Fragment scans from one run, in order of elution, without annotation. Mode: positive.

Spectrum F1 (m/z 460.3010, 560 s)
peaks = [
    (460.301, 1.000),
    (458.293, 0.081),
    (144.076, 0.080),
    (102.066, 0.070)
]

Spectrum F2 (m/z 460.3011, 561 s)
peaks = [
    (460.300, 1.000),
    (458.307, 0.054),
    (457.798, 0.116),
    (437.248, 0.068),
    (405.265, 0.066),
    (377.211, 0.051),
    (333.186, 0.068),
    (177.108, 0.105),
    (133.089, 0.106)
]

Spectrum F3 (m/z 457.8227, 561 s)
peaks = [
    (437.237, 0.368),
    (435.273, 0.437),
    (377.212, 0.614),
    (333.187, 0.281),
    (221.138, 0.338),
    (177.112, 0.430),
    (166.089, 0.578),
    (144.077, 1.000),
    (133.084, 0.760)
]

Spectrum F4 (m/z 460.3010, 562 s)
peaks = [
    (460.300, 1.000),
    (457.345, 0.136),
    (333.184, 0.160),
    (289.159, 0.107),
    (177.113, 0.151),
    (166.090, 0.142),
    (144.072, 0.104),
    (133.086, 0.148)
]

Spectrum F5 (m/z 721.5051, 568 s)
peaks = [
    (721.507, 1.000),
    (133.087, 0.022)
]

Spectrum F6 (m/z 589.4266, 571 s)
peaks = [
    (589.429, 1.000)
]

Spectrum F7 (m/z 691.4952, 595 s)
peaks = [
    (691.498, 1.000),
    (175.090, 0.026)
]

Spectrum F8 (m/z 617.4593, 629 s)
peaks = [
    (617.460, 1.000)
]

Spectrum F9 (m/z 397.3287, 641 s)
peaks = [
    (397.328, 1.000),
    (382.407, 0.122),
    (352.396, 0.052)
]

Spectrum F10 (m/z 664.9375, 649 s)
peaks = [
    (664.934, 1.000),
    (377.219, 0.064),
    (177.112, 0.091),
    (144.078, 0.075),
    (133.086, 0.099)
]

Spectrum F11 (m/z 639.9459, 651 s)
peaks = [
    (515.346, 0.256),
    (377.217, 0.334),
    (333.196, 0.223),
    (289.163, 0.243),
    (221.142, 0.267),
    (210.119, 0.232),
    (188.103, 0.313),
    (177.112, 1.000),
    (144.078, 0.369),
    (133.085, 0.928),
    (124.077, 0.197)
]

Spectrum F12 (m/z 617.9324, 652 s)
peaks = [
    (615.444, 0.773),
    (419.233, 0.238),
    (333.193, 0.302),
    (221.136, 0.340),
    (188.099, 0.265),
    (177.112, 1.000),
    (166.089, 0.438),
    (144.075, 0.417),
    (134.085, 0.302),
    (133.083, 0.823)
]

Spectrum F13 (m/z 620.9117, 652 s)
peaks = [
    (620.913, 1.000),
    (613.333, 0.056),
    (421.241, 0.069),
    (333.187, 0.054),
    (210.120, 0.072),
    (177.110, 0.058),
    (144.076, 0.093),
    (133.085, 0.056)
]

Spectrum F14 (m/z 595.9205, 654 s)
peaks = [
    (375.201, 0.515),
    (333.191, 0.469),
    (232.127, 0.406),
    (177.112, 0.845),
    (166.091, 0.594),
    (144.075, 0.779),
    (133.084, 1.000)
]

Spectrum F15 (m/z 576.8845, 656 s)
peaks = [
    (576.887, 1.000),
    (569.319, 0.108),
    (166.088, 0.093),
    (133.085, 0.092)
]

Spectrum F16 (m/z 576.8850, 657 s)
peaks = [
    (576.883, 1.000),
    (525.280, 0.109),
    (144.079, 0.157)
]

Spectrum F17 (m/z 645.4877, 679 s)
peaks = [
    (645.491, 1.000)
]

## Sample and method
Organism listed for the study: Homo sapiens
Acquired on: maXis
Preparation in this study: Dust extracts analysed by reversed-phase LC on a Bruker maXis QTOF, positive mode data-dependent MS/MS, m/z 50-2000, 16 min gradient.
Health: no asthma
Material: child mattress dust
Project: Mattress Dust
